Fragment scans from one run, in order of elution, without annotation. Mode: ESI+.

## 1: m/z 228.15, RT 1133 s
55.054	100
57.068	97
93.068	95
57.071	88
79.052	78
69.070	77
77.038	72
93.071	71
91.053	69
67.052	68
81.067	58
215.126	57
107.047	54
105.067	54
111.043	53
81.070	50
120.054	49
83.047	48
119.084	46
69.072	44
119.047	44
155.069	44
133.099	42
165.053	42
95.086	40
129.066	40
88.073	40
109.098	37
102.090	36
107.081	35
121.061	35
120.057	34
95.083	33
207.030	33
119.081	32
159.116	32

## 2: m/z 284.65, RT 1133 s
201.046	100
95.083	83
279.093	73
105.069	64
164.919	64
57.067	63
119.081	59
60.080	57
107.086	56
69.068	55
67.052	55
133.100	53
109.097	51
55.052	49
57.065	48
83.084	48
279.098	46
279.086	45
119.084	42
81.067	42
266.992	42
121.098	41
133.064	39
151.109	38
93.066	37
250.966	37
149.020	37
81.071	37
267.001	36
279.102	36
280.095	36
164.927	35
109.103	34
109.100	34
135.116	34
95.086	33

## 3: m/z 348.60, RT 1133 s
210.107	100
324.327	54
324.322	52
324.338	31
192.098	21
192.101	19
164.918	18
211.110	15
164.923	14
325.327	14
324.343	12
340.357	11
327.076	11
98.982	10
57.068	10
164.927	10
340.349	10
335.125	8
345.222	8
326.962	8
326.972	8
324.310	7
73.044	7
203.056	7
325.340	7
330.334	7
332.327	7
343.220	7
334.239	7
194.115	7
97.099	6
327.086	6
328.082	6
109.098	6
203.052	6
334.234	6

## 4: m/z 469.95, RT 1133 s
164.919	100
443.198	47
459.180	44
456.321	44
180.892	33
455.323	32
455.302	31
443.183	26
460.180	25
441.285	22
133.084	21
184.884	21
448.272	20
149.027	19
441.306	18
306.850	17
457.323	17
142.936	16

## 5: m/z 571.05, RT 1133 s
531.239	100
515.261	48
532.240	23
557.310	21
547.209	16
533.237	14
516.262	12
558.328	7
133.086	6
164.918	6
549.220	6
299.155	5
516.243	5
548.211	4

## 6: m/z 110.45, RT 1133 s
58.064	100
77.037	52
67.053	50
55.053	45
91.051	44
79.052	41
62.928	41
65.037	38
51.021	37
59.071	27
81.068	20
80.971	18
80.974	16
93.042	14
93.045	14
53.037	14
64.925	10
59.075	10
69.067	9
55.017	9
55.015	8
66.032	8
62.961	7
69.043	7
50.013	7
103.954	7
57.067	6
57.032	6
105.069	5
93.049	5
69.046	5
57.071	5
105.066	5
80.057	4

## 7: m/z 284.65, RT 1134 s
201.046	100
57.067	76
279.095	70
201.040	69
279.086	64
201.052	62
164.918	61
164.921	50
279.091	50
95.086	44
164.925	44
55.054	42
266.999	42
67.051	41
60.079	39
121.099	39
133.099	39
105.066	37
119.082	37
81.066	36
81.070	35
149.021	34
69.070	33
67.053	31
93.068	30
69.067	30
109.097	30
107.081	30
133.102	30
85.097	28
164.912	28
57.073	28
134.096	28
109.100	28
109.101	28
267.006	27

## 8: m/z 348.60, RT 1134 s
210.109	100
324.325	88
324.317	39
192.098	23
325.329	20
325.324	19
340.360	18
164.918	15
211.116	14
98.982	14
192.092	13
340.370	13
71.085	12
211.112	12
164.923	12
327.074	11
325.319	11
328.383	10
327.066	10
340.349	10
211.108	10
326.960	10
57.067	9
186.915	9
327.079	9
91.050	9
164.912	8
345.241	8
335.115	8
109.097	8
327.084	8
186.907	8
97.100	7
91.054	7
164.927	7
98.978	7

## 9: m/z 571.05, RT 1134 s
531.239	100
515.261	45
532.246	20
547.215	18
557.317	18
516.268	12
533.241	12
558.325	7
548.221	6
299.150	5
517.274	5
549.210	4

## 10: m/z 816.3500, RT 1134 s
133.086	100
732.541	48
177.109	46
547.337	45
737.504	32
737.526	30
711.411	27
753.467	26
503.315	24
355.073	21
688.522	21
733.540	21
732.522	20
738.499	20
309.183	19
221.133	18
548.329	18
693.466	18
221.080	17
781.530	17
164.916	16
89.057	16
689.520	16
754.477	16

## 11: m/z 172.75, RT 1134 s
67.053	100
55.054	61
79.052	41
91.053	36
109.100	33
77.037	27
81.068	26
93.068	22
107.084	19
57.033	10
69.068	10
95.083	10
62.928	9
105.069	9
57.068	9
83.084	8
70.064	8
117.069	8
65.036	8
135.078	7
135.082	7
107.045	7
125.094	6
55.017	6
135.041	6
64.925	5
111.078	5
135.044	5
93.075	5
95.080	5
88.073	5
55.019	5
68.058	5
88.076	5
119.084	4
115.051	4

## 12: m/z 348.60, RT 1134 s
210.111	100
324.327	79
192.098	31
324.338	30
325.332	21
164.919	21
340.357	19
327.076	19
335.130	18
192.101	17
327.071	16
210.099	16
211.112	15
325.327	15
340.367	14
164.923	14
164.916	14
340.349	14
98.984	13
325.322	13
326.970	12
98.981	12
73.046	11
328.383	11
341.363	10
326.960	10
69.070	10
335.120	9
203.052	9
211.120	9
332.335	8
334.236	8
341.207	8
345.230	8
91.053	8
109.100	8

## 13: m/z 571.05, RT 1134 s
531.239	100
515.264	58
532.236	31
557.317	23
547.205	18
533.234	14
516.262	13
164.919	9
515.236	9
558.321	8
517.271	7
548.224	7
515.293	6
549.214	6
531.268	6
299.155	5
306.855	5
89.059	4
534.240	4

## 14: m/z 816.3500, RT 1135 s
133.082	100
732.556	81
688.518	53
177.111	48
547.324	40
89.057	37
733.559	34
503.305	31
737.523	29
429.088	25
737.504	24
753.483	24
711.392	21
355.065	20
693.478	20
709.450	18
776.585	17
591.366	16
689.524	16

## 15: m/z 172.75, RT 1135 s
67.053	100
55.054	54
79.052	40
91.053	31
81.068	23
93.069	22
77.037	22
109.100	21
107.084	16
57.068	10
135.078	10
62.928	9
95.084	9
70.064	9
135.043	8
65.036	8
105.067	8
65.039	8
69.068	8
57.032	8
107.048	7
83.084	7
125.094	6
115.051	6
93.073	6
107.045	6
109.106	6
69.071	6
88.074	6
55.016	5
59.047	5
135.082	5
117.067	5
64.927	4
111.078	4
119.082	4

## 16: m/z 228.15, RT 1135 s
55.054	100
57.068	100
93.068	84
57.071	81
79.052	79
91.054	76
77.038	66
119.085	66
105.067	60
119.082	54
69.070	51
81.068	50
58.064	45
107.045	45
88.073	45
120.056	45
121.061	44
88.077	43
67.051	42
67.053	42
111.043	41
215.124	41
155.067	41
77.041	39
79.050	39
69.066	37
133.100	37
83.046	36
102.090	36
129.068	35
57.074	35
121.065	35
95.086	34
121.102	34
117.069	33
165.055	33

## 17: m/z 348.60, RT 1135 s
210.109	100
324.325	63
210.115	44
192.100	23
192.096	21
98.982	20
340.360	16
91.051	13
325.334	12
211.114	12
327.079	12
57.067	12
327.086	12
325.324	12
325.329	12
203.056	11
310.342	11
192.103	10
327.074	10
164.919	10
332.327	9
164.914	9
97.100	9
335.122	9
340.349	9
335.128	9
69.071	8
95.084	8
326.967	8
164.928	8
194.117	7
55.053	7
83.083	7
340.370	7
331.207	7
186.917	7

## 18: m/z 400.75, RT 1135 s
283.264	100
164.919	57
311.290	24
311.300	22
324.322	21
284.267	20
186.907	15
184.888	14
180.897	14
327.071	13
372.345	13
399.180	12
385.241	11
399.197	11
383.309	11
383.193	11
309.279	10
385.194	10

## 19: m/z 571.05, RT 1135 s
531.243	100
515.261	47
532.243	24
557.313	19
547.212	19
531.213	14
516.265	13
533.238	11
548.211	9
164.925	8
299.158	6
517.264	6
558.331	5
549.204	4
180.892	4
534.227	4

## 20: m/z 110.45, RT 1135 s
58.064	100
62.928	38
67.053	38
77.037	38
91.053	33
55.054	33
65.036	33
79.054	27
59.072	26
51.022	23
93.042	14
80.971	14
81.067	12
93.046	11
81.070	10
64.925	9
69.044	9
53.036	8
55.017	7
69.068	6
66.033	6
69.042	6
103.952	5
80.048	5
103.955	5
50.014	4
50.016	4
105.067	4
78.040	4

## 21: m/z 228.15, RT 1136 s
57.068	100
93.068	91
55.051	88
79.052	83
91.053	76
69.067	62
77.037	61
58.063	60
105.067	56
77.035	54
147.113	49
119.085	49
79.056	43
107.048	39
207.034	38
109.101	38
88.077	37
215.122	37
95.083	36
215.126	35
155.067	34
67.052	33
121.061	33
183.065	32
81.068	31
109.097	31
109.098	31
165.055	31
88.074	31
159.116	30
102.089	30
83.047	30
121.064	29
55.049	29
207.028	29
98.979	29

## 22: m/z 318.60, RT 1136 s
186.217	100
161.096	92
186.222	65
312.360	65
311.289	63
57.068	62
109.100	57
135.042	56
312.318	52
109.097	48
67.052	44
312.328	43
98.982	37
154.125	36
152.060	36
294.237	35
155.102	34
312.333	33
164.916	32
153.065	32
215.025	31
161.087	30
135.038	30
186.909	29
233.035	28
313.326	28
57.072	28
81.067	27
109.103	27
215.021	27
67.056	26
294.241	26
186.915	26
71.084	25
95.083	25
180.897	25

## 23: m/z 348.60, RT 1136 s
210.111	100
210.105	94
324.327	88
324.322	80
324.317	59
98.982	44
164.921	26
325.329	25
57.067	24
340.357	24
325.324	24
98.986	22
327.084	22
324.342	19
340.352	19
327.079	18
192.101	18
211.114	17
57.069	16
164.925	15
332.327	14
326.964	14
194.113	14
211.110	13
340.365	13
192.107	13
164.916	13
69.068	12
164.928	12
194.116	12
310.346	12
328.075	12
325.319	12
326.969	12
88.074	11
186.911	11

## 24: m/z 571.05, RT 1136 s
531.239	100
515.270	39
547.212	22
532.242	21
557.313	18
516.259	15
533.227	14
164.917	10
548.227	8
548.207	7
549.210	7
558.314	6
517.267	6
133.081	6
299.152	5
534.246	5

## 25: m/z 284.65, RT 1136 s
57.069	100
201.046	88
60.081	79
279.091	73
69.068	66
55.055	57
164.917	57
60.079	55
164.921	50
279.084	46
67.053	45
83.084	43
55.051	42
97.100	40
81.070	36
119.084	35
109.101	34
123.114	34
250.963	34
266.997	33
107.084	33
164.925	33
201.052	32
121.098	31
147.117	31
119.088	31
186.907	31
95.087	30
107.081	30
81.066	30
267.003	30
277.218	29
250.970	29
95.080	29
149.018	28
121.101	27

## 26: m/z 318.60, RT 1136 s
312.363	100
312.368	97
109.098	96
312.328	82
161.095	82
98.981	76
186.219	75
98.985	72
312.358	68
109.101	62
135.042	61
98.978	59
215.027	59
67.052	56
57.069	55
153.069	54
161.091	52
215.023	50
154.120	49
135.039	48
312.256	47
91.051	47
154.123	46
312.321	45
109.106	45
81.070	43
186.222	41
135.046	41
71.085	39
81.067	39
164.921	39
155.108	39
55.053	38
55.055	37
186.917	37
153.065	36

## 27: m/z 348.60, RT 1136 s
210.109	100
324.327	84
210.113	74
324.322	63
324.332	53
210.117	45
324.337	37
98.981	26
164.916	22
325.332	21
192.097	21
98.984	19
192.094	17
83.083	17
164.923	16
69.070	15
192.103	15
57.066	15
340.357	14
164.928	13
211.114	13
335.127	13
326.967	13
55.053	12
327.074	12
343.222	12
91.051	12
327.081	12
211.110	12
340.367	11
57.068	11
109.098	11
332.324	11
184.890	11
97.100	11
186.915	10

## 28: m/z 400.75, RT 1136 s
283.264	100
164.917	49
399.179	34
383.306	33
327.071	31
186.907	23
385.243	22
180.897	21
372.345	20
327.084	20
284.269	20
57.067	18
324.325	17
184.890	17
311.302	17
180.890	17
392.307	17
129.053	16
369.118	15
73.045	15
287.126	14

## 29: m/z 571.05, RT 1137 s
531.239	100
515.264	55
532.242	28
557.326	23
547.218	23
533.231	20
516.268	19
164.919	13
549.217	12
548.210	8
558.324	8
133.084	8
517.267	8
558.308	6
180.891	6
548.197	5
515.296	5
534.239	5

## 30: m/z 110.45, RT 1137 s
58.064	100
67.052	44
62.928	43
55.053	38
77.037	37
91.053	35
65.037	32
79.052	31
59.072	26
51.022	21
80.972	18
93.043	17
81.068	14
64.925	12
53.038	11
50.013	9
66.032	8
53.036	8
55.017	8
55.015	7
69.043	6
69.067	6
57.032	5
103.954	5
103.951	5
66.038	5
62.962	5
95.084	5
57.067	5
69.047	4
78.038	4
66.043	4
86.094	4

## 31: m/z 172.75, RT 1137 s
67.053	100
55.053	69
79.052	38
91.053	32
81.068	30
109.100	24
77.036	23
93.069	19
93.066	16
107.083	14
57.068	12
62.928	12
95.083	11
65.036	10
57.031	10
83.083	10
57.066	9
105.069	9
69.067	9
135.043	9
70.062	8
107.048	8
55.017	7
93.064	7
135.039	7
117.069	7
53.037	7
125.094	7
135.078	6
119.084	6
69.071	6
105.065	6
64.928	5
117.066	5
55.014	5
115.053	5

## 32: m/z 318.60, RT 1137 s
57.068	100
98.982	98
109.101	88
312.353	85
312.363	85
186.222	81
312.358	81
109.098	77
81.067	75
67.052	74
312.333	70
161.093	68
153.067	63
161.098	60
155.108	58
135.043	57
215.025	56
164.919	55
186.219	55
98.986	52
155.102	52
164.914	51
312.326	49
135.039	49
77.036	47
313.324	45
215.017	44
186.215	43
312.318	42
311.297	42
67.054	41
55.052	40
71.083	40
154.121	40
180.899	40
232.080	39

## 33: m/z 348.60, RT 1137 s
210.109	100
324.327	70
98.986	20
192.101	19
192.098	19
98.982	18
340.349	18
325.332	17
192.092	16
164.916	15
325.324	14
203.046	14
340.357	14
327.074	13
325.317	12
340.362	12
164.923	12
327.079	12
326.965	11
211.116	11
335.122	11
327.089	10
57.067	10
332.330	10
55.054	10
107.084	10
164.930	9
83.084	9
69.067	9
332.342	9
203.056	9
57.071	8
203.050	8
332.238	8
71.085	8
326.959	8

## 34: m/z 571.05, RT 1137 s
531.233	100
515.264	48
547.209	22
532.243	21
557.307	21
516.268	18
533.234	18
557.323	17
516.249	15
164.918	14
549.223	10
306.852	9
548.204	8
535.230	7
133.086	7
180.890	7
517.226	7
558.318	7
519.185	6

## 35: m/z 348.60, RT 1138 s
210.109	100
324.327	81
324.332	53
327.079	33
164.918	31
324.338	28
340.360	26
192.096	25
327.074	21
327.084	19
98.982	19
164.923	19
335.122	18
326.962	18
325.332	17
325.327	17
203.054	17
327.971	16
340.352	15
203.050	15
109.100	15
325.322	14
340.367	13
71.083	13
192.101	13
192.105	13
57.066	13
57.068	12
211.112	12
211.108	12
326.954	12
83.084	11
326.970	11
310.349	11
211.116	10
341.360	10

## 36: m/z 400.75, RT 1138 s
283.262	100
283.267	100
164.923	49
164.918	45
164.927	32
284.267	25
311.287	25
324.332	23
385.235	22
186.915	21
180.897	20
284.262	19
327.081	19
306.855	18
399.182	18
186.909	18
180.888	17
327.071	17
57.067	17
324.317	17
324.322	17
327.076	16
89.060	15
325.327	15
184.890	15
180.892	15
372.350	15
73.044	14
399.191	14
372.359	14
186.905	14
399.174	14
184.884	14
385.240	14
391.287	14
383.309	13

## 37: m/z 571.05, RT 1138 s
531.236	100
515.261	77
532.243	33
547.222	31
557.320	30
516.265	29
164.919	21
306.850	20
89.060	17
533.237	17
533.260	13
133.082	13
328.843	12
517.261	12
523.306	12
548.214	12
180.892	12
177.115	11
519.194	11
558.318	10

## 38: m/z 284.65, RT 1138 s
201.046	100
69.070	91
57.068	75
55.052	63
279.095	61
164.918	51
67.053	50
81.068	50
201.040	47
149.027	45
149.021	44
164.921	43
279.088	43
149.018	41
95.083	40
266.997	37
164.925	37
109.097	37
109.101	36
107.083	35
133.097	34
135.118	34
266.992	34
60.080	33
250.966	32
89.056	31
135.113	31
55.055	30
119.085	30
60.078	30
93.068	30
57.065	30
71.086	29
121.098	29
105.070	29
133.100	28

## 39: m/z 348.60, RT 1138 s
210.107	100
324.327	77
324.322	70
327.079	32
192.098	30
164.916	23
69.068	23
210.119	23
340.354	22
98.982	21
192.092	20
164.930	20
164.921	19
325.329	17
203.048	16
310.342	16
340.362	16
335.120	16
325.324	15
326.965	15
325.334	15
57.068	15
186.911	14
58.064	14
341.360	14
324.312	13
327.071	13
341.352	13
211.116	12
340.347	12
203.056	12
329.248	12
192.105	11
211.112	11
328.080	11
81.066	11

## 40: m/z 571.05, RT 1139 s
531.239	100
515.261	69
532.243	50
515.280	36
533.241	33
547.212	30
164.919	26
557.310	25
516.275	19
549.214	19
514.229	18
133.082	17
180.895	15
558.318	12
517.261	12
548.237	12
89.057	12
306.862	12
523.306	11

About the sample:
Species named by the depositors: Water
Study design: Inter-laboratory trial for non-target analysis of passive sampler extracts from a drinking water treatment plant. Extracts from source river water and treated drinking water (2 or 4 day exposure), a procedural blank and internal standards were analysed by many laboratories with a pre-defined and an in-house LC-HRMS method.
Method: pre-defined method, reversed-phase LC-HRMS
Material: drinking water passive sampler extract
Keywords: Network
